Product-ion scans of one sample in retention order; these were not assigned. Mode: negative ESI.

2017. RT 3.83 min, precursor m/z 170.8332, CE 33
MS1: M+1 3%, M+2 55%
144.045 (22), 170.833 (999)

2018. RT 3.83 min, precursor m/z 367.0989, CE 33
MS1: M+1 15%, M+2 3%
61.988 (999), 202.079 (81), 203.087 (42), 367.099 (52)

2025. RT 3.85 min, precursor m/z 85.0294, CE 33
57.993 (999), 85.030 (194)

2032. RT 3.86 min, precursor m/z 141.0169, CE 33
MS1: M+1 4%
59.014 (999), 141.017 (86)

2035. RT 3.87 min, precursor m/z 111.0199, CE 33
61.940 (67), 111.020 (999)

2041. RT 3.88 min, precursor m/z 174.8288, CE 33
59.014 (113), 132.982 (39), 174.828 (999)

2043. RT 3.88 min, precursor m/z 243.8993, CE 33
52.083 (27), 59.014 (237), 61.988 (552), 105.142 (30), 197.908 (169), 201.072 (58), 202.079 (999), 203.086 (568), 243.899 (384)

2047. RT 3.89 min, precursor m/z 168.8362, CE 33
76.931 (12), 87.009 (118), 94.910 (19), 168.836 (999)

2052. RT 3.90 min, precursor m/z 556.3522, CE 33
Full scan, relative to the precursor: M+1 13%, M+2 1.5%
61.988 (999), 202.079 (89), 203.086 (55), 255.233 (44), 256.237 (55), 257.240 (29), 258.241 (24), 480.310 (23), 482.316 (29), 483.318 (107)

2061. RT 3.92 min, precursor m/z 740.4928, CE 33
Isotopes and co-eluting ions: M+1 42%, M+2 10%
61.988 (999), 202.079 (81), 203.086 (44), 740.493 (515)

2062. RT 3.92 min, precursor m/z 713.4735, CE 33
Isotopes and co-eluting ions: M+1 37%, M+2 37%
59.014 (49), 61.988 (19), 174.993 (18), 202.079 (246), 203.086 (136), 217.003 (124), 218.007 (30), 402.468 (10), 677.495 (25), 713.473 (999)

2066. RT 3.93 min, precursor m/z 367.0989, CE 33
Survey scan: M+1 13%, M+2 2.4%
61.988 (999), 202.079 (130), 203.086 (67), 367.098 (58)

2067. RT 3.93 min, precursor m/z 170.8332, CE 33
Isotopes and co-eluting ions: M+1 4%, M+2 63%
170.795 (9), 170.833 (999), 171.057 (9)

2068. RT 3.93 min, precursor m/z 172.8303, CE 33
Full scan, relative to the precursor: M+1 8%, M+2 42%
172.831 (999)

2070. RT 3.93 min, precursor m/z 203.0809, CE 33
59.014 (999), 61.988 (274), 161.012 (47), 174.993 (121)

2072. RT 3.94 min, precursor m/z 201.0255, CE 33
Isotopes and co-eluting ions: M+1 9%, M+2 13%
59.014 (999), 61.988 (190), 157.036 (50), 159.015 (27), 201.025 (593)

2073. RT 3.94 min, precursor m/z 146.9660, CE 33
61.988 (999), 146.966 (116)

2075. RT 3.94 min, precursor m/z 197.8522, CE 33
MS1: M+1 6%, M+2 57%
61.988 (999), 197.852 (339)

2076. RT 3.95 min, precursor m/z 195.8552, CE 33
61.988 (999), 195.855 (348)

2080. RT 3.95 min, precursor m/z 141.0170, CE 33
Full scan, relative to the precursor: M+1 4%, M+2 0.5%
59.014 (999), 141.017 (97)

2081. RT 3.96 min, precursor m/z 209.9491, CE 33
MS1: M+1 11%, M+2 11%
61.988 (999), 84.991 (80), 121.028 (24), 122.033 (40), 202.079 (346), 203.086 (185), 209.949 (918)

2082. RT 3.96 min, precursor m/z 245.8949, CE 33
61.988 (999), 199.902 (240), 201.071 (27), 202.079 (454), 203.087 (206), 245.895 (626)

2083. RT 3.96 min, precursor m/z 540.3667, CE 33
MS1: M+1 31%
59.014 (285), 78.959 (327), 85.099 (40), 168.044 (34), 202.079 (999), 203.087 (439), 241.217 (229), 377.248 (45), 466.334 (896), 540.361 (218)

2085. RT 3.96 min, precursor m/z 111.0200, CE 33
85.985 (55), 90.920 (58), 111.020 (999)

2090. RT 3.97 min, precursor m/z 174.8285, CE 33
59.014 (15), 174.828 (999)

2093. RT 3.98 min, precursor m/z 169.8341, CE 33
85.004 (22), 132.868 (315), 134.865 (999), 169.834 (658)

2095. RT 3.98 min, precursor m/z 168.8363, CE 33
168.836 (999), 168.989 (12)

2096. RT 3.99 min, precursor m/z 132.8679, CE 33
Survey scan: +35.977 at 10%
132.868 (999), 132.900 (19), 132.927 (5), 133.016 (9), 133.027 (34), 133.039 (27), 133.051 (7)

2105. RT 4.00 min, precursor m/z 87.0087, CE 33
59.014 (56), 87.009 (999)

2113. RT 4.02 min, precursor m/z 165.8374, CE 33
127.013 (17), 147.028 (16), 165.837 (999)

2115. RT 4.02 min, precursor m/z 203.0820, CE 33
59.014 (999), 61.988 (263), 159.034 (46), 174.993 (119)

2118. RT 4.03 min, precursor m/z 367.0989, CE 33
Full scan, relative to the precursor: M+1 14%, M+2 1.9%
61.988 (999), 202.079 (168), 203.087 (71), 367.098 (48)

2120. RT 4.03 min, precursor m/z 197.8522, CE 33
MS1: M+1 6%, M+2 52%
61.988 (999), 197.852 (375)

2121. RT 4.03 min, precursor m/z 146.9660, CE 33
61.988 (999), 146.966 (110)

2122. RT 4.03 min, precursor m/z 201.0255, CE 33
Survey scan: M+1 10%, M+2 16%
59.014 (999), 61.988 (176), 157.036 (48), 159.015 (27), 201.025 (597)

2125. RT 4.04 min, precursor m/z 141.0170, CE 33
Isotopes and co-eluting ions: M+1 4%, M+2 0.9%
59.014 (999), 141.017 (90)

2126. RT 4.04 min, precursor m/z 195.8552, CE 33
61.988 (999), 195.855 (346)

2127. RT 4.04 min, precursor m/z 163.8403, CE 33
55.660 (24), 61.690 (17), 65.291 (19), 82.771 (18), 146.529 (19), 163.840 (999)

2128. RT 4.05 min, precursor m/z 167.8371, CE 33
132.868 (999), 167.836 (680)

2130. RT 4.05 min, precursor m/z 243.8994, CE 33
59.014 (71), 61.988 (999), 151.913 (22), 197.906 (250), 202.079 (271), 203.087 (141), 243.899 (785)

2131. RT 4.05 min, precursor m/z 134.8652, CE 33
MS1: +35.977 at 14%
66.010 (75), 92.013 (5), 92.026 (12), 93.021 (43), 99.926 (18), 108.032 (53), 114.005 (5), 134.865 (999)

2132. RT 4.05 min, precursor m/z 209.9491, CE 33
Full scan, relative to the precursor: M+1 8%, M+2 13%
61.988 (999), 84.990 (91), 179.935 (47), 202.057 (33), 202.079 (453), 203.087 (229), 209.949 (901)

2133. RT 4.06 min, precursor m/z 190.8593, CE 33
61.988 (113), 144.845 (23), 144.866 (999), 190.859 (320)

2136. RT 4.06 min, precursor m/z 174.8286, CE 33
59.014 (14), 137.939 (5), 174.828 (999)

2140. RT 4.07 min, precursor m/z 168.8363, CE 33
168.798 (7), 168.836 (999), 168.894 (6), 168.990 (9)

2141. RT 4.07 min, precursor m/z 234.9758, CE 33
59.014 (999), 87.983 (20), 131.973 (39), 175.962 (46), 190.986 (47), 202.079 (271), 203.086 (137), 234.976 (323)

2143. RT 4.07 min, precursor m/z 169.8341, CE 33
85.004 (30), 132.868 (328), 134.865 (999), 169.834 (588)

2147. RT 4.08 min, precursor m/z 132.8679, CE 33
59.014 (5), 66.010 (7), 132.868 (999)

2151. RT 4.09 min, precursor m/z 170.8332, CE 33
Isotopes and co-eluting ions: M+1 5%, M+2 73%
170.833 (999), 171.056 (9)

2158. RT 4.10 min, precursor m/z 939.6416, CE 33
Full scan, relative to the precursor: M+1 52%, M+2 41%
61.988 (36), 202.058 (33), 202.079 (999), 203.086 (458), 295.957 (30), 330.770 (27), 607.503 (34), 671.412 (30), 933.352 (29), 939.640 (308)

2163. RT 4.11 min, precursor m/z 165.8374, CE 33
53.605 (24), 78.661 (21), 91.643 (26), 108.320 (20), 165.837 (999)

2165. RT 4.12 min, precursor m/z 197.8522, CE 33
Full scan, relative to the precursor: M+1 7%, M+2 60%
61.988 (999), 197.852 (337)

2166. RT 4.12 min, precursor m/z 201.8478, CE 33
59.014 (227), 60.017 (34), 61.988 (999), 201.848 (351)

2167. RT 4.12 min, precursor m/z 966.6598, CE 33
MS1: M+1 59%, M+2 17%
61.988 (999), 202.079 (433), 203.087 (214)

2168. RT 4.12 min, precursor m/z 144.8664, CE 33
66.010 (118), 71.050 (62), 99.082 (44), 117.021 (39), 118.028 (57), 144.866 (999)

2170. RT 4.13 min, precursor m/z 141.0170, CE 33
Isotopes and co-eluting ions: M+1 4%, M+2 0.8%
59.014 (999), 141.017 (95)

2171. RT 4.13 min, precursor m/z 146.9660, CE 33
61.988 (999), 146.966 (126)

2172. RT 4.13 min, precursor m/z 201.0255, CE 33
59.014 (999), 61.988 (210), 157.036 (60), 159.015 (30), 201.025 (585)

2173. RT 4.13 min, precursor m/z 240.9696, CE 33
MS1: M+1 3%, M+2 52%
59.014 (999), 61.988 (81), 196.979 (80), 197.155 (55), 201.072 (36), 202.057 (31), 202.079 (391), 203.086 (197), 225.027 (32), 240.969 (272)

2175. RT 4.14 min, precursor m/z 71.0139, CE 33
53.003 (19), 71.014 (999)

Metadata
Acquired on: Thermo Orbitrap Exploris 120
Preparation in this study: 25 mg colon homogenized in cold 80% methanol, dried, reconstituted; HILIC (BEH Amide) LC on Orbitrap Exploris 120, negative ESI, m/z 70-1050; pooled QC injected every 10 runs.
Run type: pooled QC
This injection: chromatography: HILIC; ACQUITY UPLC BEH Amide (150 x 2.1 mm, 1.7 μm); material: Colon
Dataset: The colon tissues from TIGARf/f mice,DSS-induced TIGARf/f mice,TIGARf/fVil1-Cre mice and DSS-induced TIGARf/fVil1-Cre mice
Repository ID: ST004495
